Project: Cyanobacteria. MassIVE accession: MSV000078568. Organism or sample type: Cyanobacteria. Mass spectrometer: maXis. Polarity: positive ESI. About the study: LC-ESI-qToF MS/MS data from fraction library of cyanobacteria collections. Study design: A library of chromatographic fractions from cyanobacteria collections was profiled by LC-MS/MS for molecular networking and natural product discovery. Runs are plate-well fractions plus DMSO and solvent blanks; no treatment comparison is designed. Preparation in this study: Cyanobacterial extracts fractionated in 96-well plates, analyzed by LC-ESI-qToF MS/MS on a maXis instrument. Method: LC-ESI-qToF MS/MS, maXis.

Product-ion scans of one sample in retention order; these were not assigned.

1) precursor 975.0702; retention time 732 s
ion at 158.962, 27; ion at 226.949, 100; ion at 228.955, 15; ion at 265.963, 14;
ion at 362.923, 36; ion at 430.910, 16; ion at 494.563, 12; ion at 495.572, 15;
ion at 702.873, 20; ion at 704.533, 13; ion at 770.854, 26; ion at 793.361, 13;
ion at 838.836, 31; ion at 906.830, 19

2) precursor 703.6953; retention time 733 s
ion at 158.962, 65; ion at 226.950, 100; ion at 265.959, 12; ion at 294.936, 12;
ion at 362.926, 27; ion at 430.911, 91; ion at 431.922, 12; ion at 479.255, 13;
ion at 498.896, 20; ion at 535.303, 15; ion at 566.879, 21; ion at 591.387, 51;
ion at 592.382, 18; ion at 701.390, 15

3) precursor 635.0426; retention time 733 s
ion at 129.985, 8; ion at 158.962, 24; ion at 226.949, 100; ion at 230.993, 8;
ion at 283.264, 9; ion at 294.931, 13; ion at 362.923, 71; ion at 363.936, 18;
ion at 364.937, 8; ion at 430.911, 42; ion at 498.898, 9; ion at 569.308, 22;
ion at 593.378, 8; ion at 633.436, 11

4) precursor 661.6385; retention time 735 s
ion at 179.069, 24; ion at 190.086, 26; ion at 197.085, 28; ion at 208.067, 40;
ion at 225.076, 25; ion at 226.951, 50; ion at 265.962, 46; ion at 437.212, 38;
ion at 549.335, 100; ion at 597.353, 25; ion at 601.424, 45; ion at 658.363, 32;
ion at 658.503, 23; ion at 659.746, 25

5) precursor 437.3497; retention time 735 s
ion at 133.066, 50; ion at 158.965, 62; ion at 176.073, 43; ion at 180.921, 42;
ion at 184.899, 52; ion at 235.048, 47; ion at 293.169, 50; ion at 300.964, 48;
ion at 304.978, 50; ion at 320.858, 46; ion at 364.252, 51; ion at 371.161, 59;
ion at 434.280, 100; ion at 435.211, 49

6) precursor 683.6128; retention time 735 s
ion at 151.127, 25; ion at 173.076, 22; ion at 174.077, 21; ion at 225.076, 23;
ion at 226.949, 100; ion at 244.133, 24; ion at 265.959, 40; ion at 422.878, 23;
ion at 448.396, 23; ion at 479.128, 25; ion at 601.269, 22; ion at 613.343, 22;
ion at 619.269, 22; ion at 681.968, 22

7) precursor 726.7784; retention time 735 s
ion at 226.947, 71; ion at 253.064, 57; ion at 265.969, 34; ion at 327.223, 33;
ion at 339.326, 32; ion at 418.287, 34; ion at 448.252, 44; ion at 454.298, 100;
ion at 455.306, 84; ion at 655.517, 40; ion at 661.463, 47; ion at 663.469, 35;
ion at 685.432, 59; ion at 686.434, 88

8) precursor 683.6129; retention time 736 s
ion at 139.007, 38; ion at 150.123, 58; ion at 158.962, 100; ion at 225.070, 49;
ion at 233.173, 48; ion at 320.022, 38; ion at 335.092, 39; ion at 362.930, 42;
ion at 453.518, 38; ion at 468.344, 47; ion at 481.894, 42; ion at 557.281, 42;
ion at 681.371, 41; ion at 681.415, 42

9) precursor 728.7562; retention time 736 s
ion at 201.092, 24; ion at 226.948, 26; ion at 252.883, 29; ion at 327.226, 25;
ion at 417.275, 27; ion at 448.268, 37; ion at 454.301, 100; ion at 455.307, 56;
ion at 661.460, 60; ion at 662.458, 24; ion at 685.431, 51; ion at 686.428, 46;
ion at 725.657, 32; ion at 726.575, 26

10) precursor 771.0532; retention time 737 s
ion at 131.023, 14; ion at 158.964, 52; ion at 226.951, 100; ion at 227.959, 17;
ion at 337.177, 13; ion at 362.925, 38; ion at 430.918, 45; ion at 469.928, 16;
ion at 498.899, 94; ion at 566.894, 37; ion at 634.873, 27; ion at 635.889, 13;
ion at 702.868, 21; ion at 703.513, 35

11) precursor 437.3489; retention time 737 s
ion at 135.002, 78; ion at 171.111, 71; ion at 172.115, 100; ion at 265.964, 74;
ion at 299.050, 76; ion at 300.976, 83; ion at 301.049, 74; ion at 362.014, 71;
ion at 371.156, 76; ion at 371.228, 71; ion at 374.265, 71; ion at 375.266, 86;
ion at 375.370, 83; ion at 435.134, 83

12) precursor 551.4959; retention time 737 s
ion at 129.986, 21; ion at 130.161, 23; ion at 158.966, 27; ion at 199.094, 23;
ion at 200.095, 26; ion at 334.318, 26; ion at 480.265, 21; ion at 481.262, 57;
ion at 482.262, 22; ion at 508.540, 100; ion at 509.548, 88; ion at 514.297, 21;
ion at 533.057, 24; ion at 549.468, 42

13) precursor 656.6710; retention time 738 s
ion at 122.098, 30; ion at 150.127, 33; ion at 158.963, 45; ion at 200.955, 27;
ion at 207.066, 47; ion at 225.074, 100; ion at 226.947, 42; ion at 377.197, 33;
ion at 437.216, 35; ion at 489.326, 54; ion at 546.374, 34; ion at 549.340, 66;
ion at 601.446, 75; ion at 653.417, 49

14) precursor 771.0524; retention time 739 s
ion at 158.963, 29; ion at 226.951, 100; ion at 294.936, 9; ion at 362.928, 14;
ion at 363.933, 9; ion at 430.917, 8; ion at 498.906, 21; ion at 566.894, 30;
ion at 634.884, 51; ion at 702.868, 11; ion at 703.516, 11; ion at 704.514, 11;
ion at 760.231, 8; ion at 769.397, 7

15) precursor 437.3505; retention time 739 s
ion at 134.017, 56; ion at 139.105, 74; ion at 227.126, 57; ion at 239.184, 47;
ion at 287.152, 53; ion at 292.192, 48; ion at 299.017, 52; ion at 300.053, 52;
ion at 300.980, 100; ion at 320.860, 77; ion at 351.004, 49; ion at 412.808, 52;
ion at 434.285, 49; ion at 435.246, 62

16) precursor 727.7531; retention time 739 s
ion at 208.075, 11; ion at 226.951, 17; ion at 417.278, 45; ion at 420.895, 21;
ion at 448.265, 35; ion at 454.311, 100; ion at 455.308, 39; ion at 456.303, 13;
ion at 661.460, 43; ion at 662.473, 18; ion at 662.489, 12; ion at 685.438, 54;
ion at 686.441, 13; ion at 725.536, 11

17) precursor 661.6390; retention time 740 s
ion at 179.071, 29; ion at 189.054, 30; ion at 207.065, 31; ion at 225.076, 100;
ion at 226.081, 27; ion at 226.950, 31; ion at 377.194, 41; ion at 489.320, 70;
ion at 490.319, 42; ion at 549.340, 42; ion at 550.336, 36; ion at 601.448, 65;
ion at 658.506, 55; ion at 659.504, 44

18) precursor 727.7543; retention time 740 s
ion at 175.070, 9; ion at 226.949, 22; ion at 327.231, 15; ion at 417.277, 30;
ion at 448.262, 22; ion at 454.305, 100; ion at 455.310, 43; ion at 456.305, 10;
ion at 610.660, 11; ion at 661.473, 38; ion at 685.443, 39; ion at 686.432, 14;
ion at 724.553, 13; ion at 726.021, 10

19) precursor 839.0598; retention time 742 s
ion at 60.032, 10; ion at 158.960, 17; ion at 226.949, 100; ion at 227.952, 11;
ion at 362.928, 16; ion at 430.915, 24; ion at 498.899, 14; ion at 532.890, 11;
ion at 566.890, 31; ion at 568.898, 10; ion at 634.880, 21; ion at 702.865, 32;
ion at 771.494, 10; ion at 771.852, 13

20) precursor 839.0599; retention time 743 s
ion at 158.963, 17; ion at 226.949, 100; ion at 294.937, 9; ion at 300.165, 7;
ion at 328.152, 6; ion at 362.931, 16; ion at 430.908, 24; ion at 498.897, 15;
ion at 566.890, 33; ion at 634.876, 7; ion at 702.864, 18; ion at 703.876, 7;
ion at 772.491, 6; ion at 782.553, 6

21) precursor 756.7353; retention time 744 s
ion at 129.987, 43; ion at 174.940, 56; ion at 226.949, 100; ion at 256.132, 58;
ion at 265.957, 62; ion at 274.150, 57; ion at 320.151, 73; ion at 465.235, 45;
ion at 486.914, 49; ion at 494.561, 47; ion at 515.882, 59; ion at 584.385, 83;
ion at 696.531, 90; ion at 753.641, 69

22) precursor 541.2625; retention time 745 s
ion at 134.999, 56; ion at 185.892, 41; ion at 226.952, 88; ion at 282.055, 41;
ion at 285.296, 50; ion at 403.164, 41; ion at 458.939, 69; ion at 473.118, 52;
ion at 494.530, 62; ion at 495.531, 98; ion at 537.580, 51; ion at 538.591, 44;
ion at 539.282, 100; ion at 539.324, 64

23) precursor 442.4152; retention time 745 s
ion at 190.016, 42; ion at 213.109, 41; ion at 265.974, 53; ion at 287.114, 47;
ion at 300.314, 42; ion at 300.969, 40; ion at 308.905, 43; ion at 373.149, 41;
ion at 373.176, 43; ion at 385.312, 52; ion at 391.189, 42; ion at 411.735, 52;
ion at 422.394, 40; ion at 439.236, 100

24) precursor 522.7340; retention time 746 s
ion at 122.097, 58; ion at 226.955, 63; ion at 270.311, 100; ion at 271.318, 44;
ion at 289.275, 40; ion at 330.849, 86; ion at 455.302, 43; ion at 457.839, 42;
ion at 485.314, 48; ion at 490.178, 42; ion at 492.542, 42; ion at 519.361, 68;
ion at 520.279, 44; ion at 520.580, 94

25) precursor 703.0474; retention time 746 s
ion at 158.963, 57; ion at 159.963, 10; ion at 226.950, 100; ion at 227.956, 10;
ion at 362.926, 33; ion at 363.930, 12; ion at 430.915, 92; ion at 431.914, 14;
ion at 432.919, 13; ion at 495.278, 11; ion at 498.901, 20; ion at 566.886, 22;
ion at 634.882, 19; ion at 701.393, 22

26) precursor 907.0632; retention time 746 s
ion at 158.964, 12; ion at 226.951, 100; ion at 362.924, 16; ion at 430.913, 32;
ion at 494.562, 24; ion at 498.901, 12; ion at 566.890, 13; ion at 634.880, 27;
ion at 635.881, 12; ion at 702.861, 28; ion at 770.849, 30; ion at 838.852, 15;
ion at 903.555, 23; ion at 904.584, 17

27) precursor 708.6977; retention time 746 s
ion at 158.970, 16; ion at 226.947, 26; ion at 265.959, 20; ion at 439.202, 24;
ion at 495.269, 100; ion at 496.273, 24; ion at 501.975, 12; ion at 551.327, 61;
ion at 552.336, 30; ion at 607.385, 27; ion at 608.399, 30; ion at 663.449, 94;
ion at 664.457, 39; ion at 665.459, 13

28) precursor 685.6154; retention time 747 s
ion at 148.117, 8; ion at 150.126, 10; ion at 150.143, 10; ion at 158.961, 15;
ion at 226.950, 26; ion at 410.879, 9; ion at 430.911, 16; ion at 431.905, 9;
ion at 597.365, 7; ion at 665.452, 11; ion at 666.445, 8; ion at 683.333, 9;
ion at 683.432, 100; ion at 683.530, 9

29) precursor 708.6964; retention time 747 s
ion at 226.951, 17; ion at 437.177, 7; ion at 439.203, 46; ion at 440.201, 7;
ion at 495.265, 100; ion at 496.270, 40; ion at 497.272, 8; ion at 551.328, 57;
ion at 552.326, 19; ion at 607.391, 24; ion at 608.400, 9; ion at 663.451, 81;
ion at 664.459, 22; ion at 665.461, 8

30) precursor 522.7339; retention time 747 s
ion at 147.998, 57; ion at 226.953, 100; ion at 232.909, 66; ion at 270.312, 99;
ion at 271.335, 62; ion at 297.887, 65; ion at 320.860, 97; ion at 320.949, 60;
ion at 322.873, 60; ion at 330.853, 61; ion at 453.875, 58; ion at 475.193, 62;
ion at 519.841, 59; ion at 520.585, 97

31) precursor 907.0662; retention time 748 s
ion at 158.964, 22; ion at 226.951, 100; ion at 245.103, 16; ion at 247.125, 11;
ion at 362.927, 36; ion at 430.915, 18; ion at 494.566, 24; ion at 566.891, 38;
ion at 634.874, 23; ion at 702.856, 16; ion at 702.873, 19; ion at 770.866, 13;
ion at 903.557, 17; ion at 904.556, 16

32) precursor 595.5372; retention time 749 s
ion at 122.013, 45; ion at 158.965, 54; ion at 190.970, 44; ion at 226.953, 89;
ion at 296.320, 49; ion at 312.310, 46; ion at 362.927, 100; ion at 457.244, 45;
ion at 458.948, 51; ion at 525.284, 99; ion at 526.288, 82; ion at 555.462, 47;
ion at 593.346, 48; ion at 593.412, 61

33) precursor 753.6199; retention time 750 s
ion at 94.065, 11; ion at 150.129, 17; ion at 226.950, 27; ion at 274.155, 10;
ion at 362.921, 9; ion at 419.247, 23; ion at 430.911, 21; ion at 472.277, 11;
ion at 683.428, 10; ion at 685.435, 100; ion at 686.434, 21; ion at 687.444, 14;
ion at 687.501, 10; ion at 712.397, 10

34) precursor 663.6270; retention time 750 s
ion at 158.962, 25; ion at 226.951, 68; ion at 327.087, 24; ion at 362.931, 20;
ion at 383.140, 28; ion at 430.912, 32; ion at 439.204, 94; ion at 440.205, 43;
ion at 495.263, 100; ion at 496.262, 40; ion at 552.337, 20; ion at 607.382, 33;
ion at 608.399, 24; ion at 661.465, 43

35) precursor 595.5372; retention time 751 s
ion at 158.960, 100; ion at 164.147, 65; ion at 220.997, 68; ion at 254.285, 63;
ion at 269.277, 60; ion at 269.313, 72; ion at 352.822, 65; ion at 362.920, 78;
ion at 458.946, 68; ion at 466.530, 64; ion at 525.294, 78; ion at 547.275, 60;
ion at 566.894, 64; ion at 593.348, 65

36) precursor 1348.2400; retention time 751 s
ion at 226.952, 6; ion at 265.969, 4; ion at 353.320, 4; ion at 430.916, 11;
ion at 663.444, 7; ion at 664.435, 5; ion at 685.434, 100; ion at 686.436, 55;
ion at 687.439, 12; ion at 818.763, 4; ion at 838.834, 5; ion at 1178.774, 5;
ion at 1280.123, 5; ion at 1328.811, 4

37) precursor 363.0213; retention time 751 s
ion at 146.932, 4; ion at 159.004, 80; ion at 160.007, 4; ion at 177.005, 4;
ion at 227.011, 100; ion at 228.023, 4; ion at 229.017, 7; ion at 230.069, 6;
ion at 260.168, 4; ion at 300.268, 4; ion at 361.203, 4; ion at 361.239, 4;
ion at 361.279, 3; ion at 361.327, 5
